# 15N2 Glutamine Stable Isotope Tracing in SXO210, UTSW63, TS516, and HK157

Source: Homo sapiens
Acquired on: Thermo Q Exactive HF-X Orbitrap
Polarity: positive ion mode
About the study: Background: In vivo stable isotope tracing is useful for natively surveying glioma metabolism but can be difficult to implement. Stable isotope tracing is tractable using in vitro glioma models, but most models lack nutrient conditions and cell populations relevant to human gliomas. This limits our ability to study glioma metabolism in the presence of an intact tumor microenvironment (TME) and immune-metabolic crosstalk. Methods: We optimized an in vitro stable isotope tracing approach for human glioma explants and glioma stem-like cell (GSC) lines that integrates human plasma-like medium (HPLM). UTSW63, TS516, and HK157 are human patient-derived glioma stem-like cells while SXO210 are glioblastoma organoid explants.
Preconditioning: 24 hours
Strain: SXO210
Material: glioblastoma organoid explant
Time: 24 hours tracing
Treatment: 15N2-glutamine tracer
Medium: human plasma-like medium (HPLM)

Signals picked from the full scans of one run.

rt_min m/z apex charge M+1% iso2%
13.77 182.031 5.4e4 - - -
13.77 307.017 4.1e4 - - -
13.77 284.869 3.9e4 - - -
13.77 149.071 3.4e4 - - -
13.79 257.932 5.4e5 - - -
13.79 132.101 3.0e5 - - -
13.79 226.179 2.5e5 - - -
13.79 383.216 1.7e5 - - -
13.79 194.084 1.1e5 - - -
13.79 290.268 1.1e5 - - -
13.79 293.096 9.8e4 - - -
13.79 213.159 9.3e4 - - -
13.79 125.107 8.9e4 - - -
13.79 365.206 8.6e4 - - -
13.79 136.087 8.5e4 - - -
13.79 224.127 7.1e4 - - -
13.79 213.093 6.0e4 - - -
13.79 145.008 5.9e4 - - -
13.79 252.048 5.5e4 - - -
13.79 217.081 5.4e4 - - -
13.79 131.118 3.8e4 - - -
13.79 300.200 3.7e4 - - -
13.79 204.989 3.6e4 - - -
13.81 131.081 1.6e5 - - -
13.81 169.133 1.0e5 - - -
13.81 262.887 9.6e4 - - -
13.81 186.148 3.4e4 - - -
13.83 274.958 6.0e4 - - -
13.83 278.861 5.5e4 - - -
13.83 208.990 4.5e4 - - -
13.83 215.102 3.4e4 - - -
13.83 300.843 3.3e4 - - -
13.85 94.065 5.3e4 - - -
13.85 158.012 5.3e4 - - -
13.85 278.902 3.8e4 - - -
13.86 179.063 6.3e4 - - -
13.86 264.927 4.0e4 - - -
13.86 393.947 3.6e4 - - -
13.86 209.153 3.4e4 - - -
13.88 447.114 3.2e5 - - -
13.88 102.055 1.2e5 - - -
13.88 333.168 1.1e5 - - -
13.88 170.117 7.4e4 - - -
13.88 156.990 7.3e4 - - -
13.88 386.152 7.0e4 - - -
13.88 191.164 6.8e4 - - -
13.88 185.092 6.3e4 - - -
13.88 388.126 5.8e4 - - -
13.88 207.123 5.7e4 - - -
13.88 159.076 5.7e4 - - -
13.88 300.468 4.9e4 - - -
13.88 325.052 4.6e4 - - -
13.88 155.154 4.3e4 - - -
13.88 168.113 3.8e4 - - -
13.88 376.935 3.4e4 - - -
13.90 328.160 1.4e5 - - -
13.90 212.038 1.2e5 - - -
13.90 200.058 1.2e5 - - -
13.90 317.933 7.2e4 - - -
13.90 211.169 4.8e4 - - -
13.90 238.128 3.6e4 - - -
13.90 134.081 3.5e4 - - -
13.90 194.081 3.4e4 - - -
13.90 103.956 3.3e4 - - -
13.92 419.313 1.7e5 - - -
13.92 240.094 6.3e4 - - -
13.92 438.840 5.8e4 - - -
13.92 547.400 5.2e4 - - -
13.92 76.076 5.2e4 - - -
13.92 151.096 4.7e4 - - -
13.92 668.814 3.9e4 - - -
13.94 209.041 3.6e5 - - -
13.94 136.061 2.9e5 - - -
13.94 111.091 8.8e4 - - -
13.94 165.065 6.2e4 - - -
13.94 73.028 4.2e4 - - -
13.94 77.071 3.7e4 - - -
13.94 434.866 3.6e4 - - -
13.94 132.077 3.5e4 - - -
13.96 166.107 3.5e5 - - -
13.96 122.106 1.2e5 - - -
13.96 212.151 8.3e4 - - -
13.96 120.102 6.5e4 - - -
13.96 432.279 4.5e4 - - -
13.96 198.123 3.2e4 - - -
13.98 212.089 1.8e5 - - -
13.98 189.015 7.0e4 - - -
13.98 235.912 5.0e4 - - -
13.98 164.929 4.0e4 - - -
13.98 126.066 3.1e4 - - -
14.00 111.055 2.5e5 - - -
14.00 165.050 1.5e5 - - -
14.00 165.113 5.3e4 - - -
14.00 86.071 4.5e4 - - -
14.00 115.086 3.2e4 - - -
14.00 357.925 3.0e4 - - -
14.02 403.178 1.3e5 - - -
14.02 154.044 8.1e4 - - -
14.02 228.089 7.5e4 - - -
14.02 129.102 5.7e4 - - -
14.02 241.154 5.2e4 - - -
14.02 95.078 3.9e4 - - -
14.02 150.116 3.9e4 - - -
14.02 449.113 3.2e4 - - -
14.04 452.878 1.4e5 - - -
14.04 233.914 6.2e4 - - -
14.04 122.088 5.8e4 - - -
14.04 212.119 5.5e4 - - -
14.04 186.148 5.1e4 - - -
14.04 452.320 3.2e4 - - -
14.04 152.070 3.2e4 - - -
14.06 298.943 1.6e5 - - -
14.06 95.061 7.3e4 - - -
14.06 370.981 5.0e4 - - -
14.06 225.060 4.1e4 - - -
14.06 182.190 3.5e4 - - -
14.06 476.305 3.2e4 - - -
14.08 181.028 7.2e5 - - -
14.08 369.120 1.8e5 - - -
14.08 346.981 8.5e4 - - -
14.08 420.317 6.3e4 - - -
14.08 216.011 5.4e4 - - -
14.08 322.909 5.0e4 - - -
14.08 297.959 4.6e4 - - -
14.08 263.204 3.7e4 - - -
14.08 98.071 3.2e4 - - -
14.10 129.065 7.8e4 - - -
14.10 334.959 7.6e4 - - -
14.10 239.148 5.8e4 - - -
14.10 210.185 3.5e4 - - -
14.10 150.078 3.2e4 - - -
14.10 256.174 3.1e4 - - -
14.11 387.149 5.2e4 - - -
14.11 154.005 4.7e4 - - -
14.11 158.921 4.5e4 - - -
14.13 351.936 1.5e5 - - -
14.13 468.852 1.4e5 - - -
14.13 367.910 7.0e4 - - -
14.13 166.086 4.9e4 - - -
14.13 223.080 4.5e4 - - -
14.13 392.873 3.0e4 - - -
14.15 280.983 1.1e5 - - -
14.15 373.097 9.9e4 - - -
14.15 239.105 8.8e4 - - -
14.15 239.027 8.3e4 - - -
14.15 142.086 7.6e4 - - -
14.15 190.107 6.1e4 - - -
14.15 122.089 6.0e4 - - -
14.15 115.094 5.9e4 - - -
14.15 188.128 5.7e4 - - -
14.15 355.010 5.2e4 - - -
14.15 466.139 4.6e4 - - -
14.15 206.128 3.8e4 - - -
14.15 393.947 3.7e4 - - -
14.17 429.087 5.7e5 - - -
14.17 104.016 2.3e5 - - -
14.17 159.112 6.9e4 - - -
14.17 257.967 6.5e4 - - -
14.17 145.985 6.0e4 - - -
14.17 391.283 5.6e4 - - -
14.17 155.106 5.3e4 - - -
14.17 297.158 5.2e4 - - -
14.17 122.092 4.9e4 - - -
14.17 320.872 4.5e4 - - -
14.19 198.000 2.4e5 - - -
14.19 281.966 1.6e5 - - -
14.19 390.875 1.3e5 1 21 -
14.19 400.242 6.7e4 - - -
14.19 222.083 6.3e4 - - -
14.19 118.064 5.3e4 - - -
14.19 206.066 4.8e4 - - -
14.19 121.065 4.5e4 - - -
14.19 224.112 3.3e4 - - -
14.21 335.944 8.5e4 - - -
14.21 124.039 8.5e4 - - -
14.21 236.148 6.7e4 - - -
14.21 98.071 5.0e4 - - -
14.21 198.185 4.6e4 - - -
14.21 118.090 4.3e4 - - -
14.21 85.051 4.0e4 - - -
14.21 318.298 3.4e4 - - -
14.23 212.100 3.9e5 - - -
14.23 227.060 2.8e5 - - -
14.23 187.126 1.8e5 - - -
14.23 100.112 1.4e5 - - -
14.23 104.107 1.0e5 - - -
14.23 158.153 9.5e4 - - -
14.23 213.093 8.2e4 - - -
14.23 168.068 7.0e4 - - -
14.23 226.143 5.8e4 - - -
14.23 158.117 4.8e4 - - -
14.23 205.047 4.7e4 - - -
14.23 503.374 3.7e4 - - -
14.23 415.323 3.2e4 - - -
14.23 153.091 3.1e4 - - -
14.25 385.151 2.7e5 - - -
14.25 431.083 1.6e5 - - -
14.25 187.037 1.4e5 - - -
14.25 297.081 1.2e5 - - -
14.25 359.027 1.0e5 - - -
14.25 200.164 9.7e4 - - -
14.25 245.112 8.4e4 - - -
14.25 389.229 5.0e4 - - -
14.25 176.091 4.7e4 - - -
14.25 572.825 4.0e4 - - -
14.25 394.874 3.8e4 - - -
14.25 150.147 3.5e4 - - -
14.25 161.050 3.5e4 - - -
14.25 300.200 3.5e4 - - -
14.25 266.151 3.4e4 - - -
14.27 199.180 1.5e5 - - -
14.27 299.977 1.0e5 - - -
14.27 143.039 8.2e4 - - -
14.27 195.122 7.8e4 - - -
14.27 145.008 6.1e4 - - -
14.27 157.133 4.5e4 - - -
14.27 454.868 4.3e4 - - -
14.27 459.349 4.0e4 - - -
14.27 227.183 3.8e4 - - -
14.27 198.123 3.6e4 - - -
14.29 144.023 1.9e5 - - -
14.29 299.060 9.4e4 - - -
14.29 118.089 9.1e4 - - -
14.29 148.096 8.2e4 - - -
14.29 112.050 5.9e4 - - -
14.29 315.066 3.9e4 - - -
14.29 461.898 3.8e4 - - -
14.29 308.184 3.7e4 - - -
14.29 186.148 3.5e4 - - -
14.31 376.936 4.1e4 - - -
14.31 552.833 3.4e4 - - -
14.33 463.145 5.5e5 - - -
14.33 225.240 1.4e5 - - -
14.33 199.038 1.0e5 - - -
14.33 256.983 7.0e4 - - -
14.33 314.917 6.7e4 - - -
14.33 252.048 6.5e4 - - -
14.33 156.102 3.6e4 - - -
14.33 406.202 3.4e4 - - -
14.33 434.866 3.4e4 - - -
14.35 446.118 5.3e5 - - -
14.35 223.063 4.2e5 - - -
14.35 464.141 3.8e5 - - -
14.35 430.087 2.0e5 - - -
14.35 313.112 8.0e4 - - -
14.35 114.055 6.5e4 - - -
14.35 225.060 6.5e4 - - -
14.35 418.892 6.2e4 - - -
14.35 123.078 5.5e4 - - -
14.35 138.055 5.4e4 - - -
14.35 344.227 5.4e4 - - -
14.35 274.993 5.2e4 - - -
14.35 281.050 3.9e4 - - -
14.36 116.107 6.3e4 - - -
14.36 115.094 5.1e4 - - -
14.36 452.320 4.6e4 - - -
14.36 190.107 4.4e4 - - -
14.36 412.887 4.1e4 - - -
14.38 74.060 3.6e5 - - -
14.38 212.100 2.8e5 - - -
14.38 275.977 1.8e5 - - -
14.38 221.016 7.5e4 - - -
14.38 352.970 6.0e4 - - -
14.38 105.074 5.4e4 - - -
14.38 118.064 5.2e4 - - -
14.38 314.145 5.0e4 - - -
14.38 139.111 4.8e4 - - -
14.38 297.099 4.7e4 - - -
14.38 556.852 3.8e4 - - -
14.38 318.299 3.7e4 - - -
14.38 169.097 3.6e4 - - -
14.38 211.168 3.4e4 - - -
14.40 222.000 4.6e5 - - -
14.40 194.117 2.9e5 - - -
14.40 212.088 1.7e5 - - -
14.40 264.010 1.6e5 - - -
14.40 203.060 1.3e5 - - -
14.40 185.050 1.0e5 - - -
14.40 118.083 8.3e4 - - -
14.40 72.044 7.0e4 - - -
14.40 246.996 6.2e4 - - -
14.40 242.174 5.6e4 - - -
14.40 143.081 5.4e4 - - -
14.40 340.949 5.4e4 - - -
14.40 206.991 5.1e4 - - -
14.40 76.076 4.4e4 - - -
14.40 121.028 3.7e4 - - -
14.40 77.071 3.4e4 - - -
14.40 202.143 3.1e4 - - -
14.40 400.885 3.1e4 - - -
14.42 239.094 3.4e5 - - -
14.42 212.077 6.3e4 - - -
14.42 432.084 5.3e4 - - -
14.42 235.912 5.2e4 - - -
14.42 547.401 4.9e4 - - -
14.42 94.065 4.6e4 - - -
14.42 95.078 4.5e4 - - -
14.42 165.113 4.3e4 - - -
14.42 484.827 3.6e4 - - -
14.42 469.852 3.5e4 - - -
14.42 93.070 3.3e4 - - -
14.42 265.007 3.2e4 - - -
14.44 181.028 6.3e5 - - -
14.44 212.100 2.8e5 - - -
14.44 122.084 1.9e5 - - -
14.44 212.152 1.1e5 - - -
14.44 257.149 8.7e4 - - -
14.44 158.173 7.9e4 - - -
14.44 293.987 7.9e4 - - -
14.44 454.813 6.3e4 - - -
14.44 224.062 6.2e4 - - -
14.44 296.101 5.7e4 - - -
14.44 118.110 5.7e4 - - -
14.44 258.021 5.5e4 - - -
14.44 297.159 5.2e4 - - -
14.44 307.017 5.1e4 - - -
14.44 198.185 4.1e4 - - -
14.44 158.117 3.4e4 - - -
14.44 304.898 3.4e4 - - -
14.44 208.990 3.4e4 - - -
14.46 402.178 5.4e5 - - -
14.46 197.016 9.4e4 - - -
14.46 311.944 7.2e4 - - -
14.46 388.252 5.6e4 - - -
14.48 465.142 1.3e5 - - -
14.48 315.078 1.3e5 - - -
14.48 212.103 9.4e4 - - -
14.48 364.835 4.9e4 - - -
14.48 322.909 4.7e4 - - -
14.48 131.118 3.3e4 - - -
14.50 204.044 5.7e5 - - -
14.50 375.936 1.8e5 - - -
14.50 342.853 1.3e5 - - -
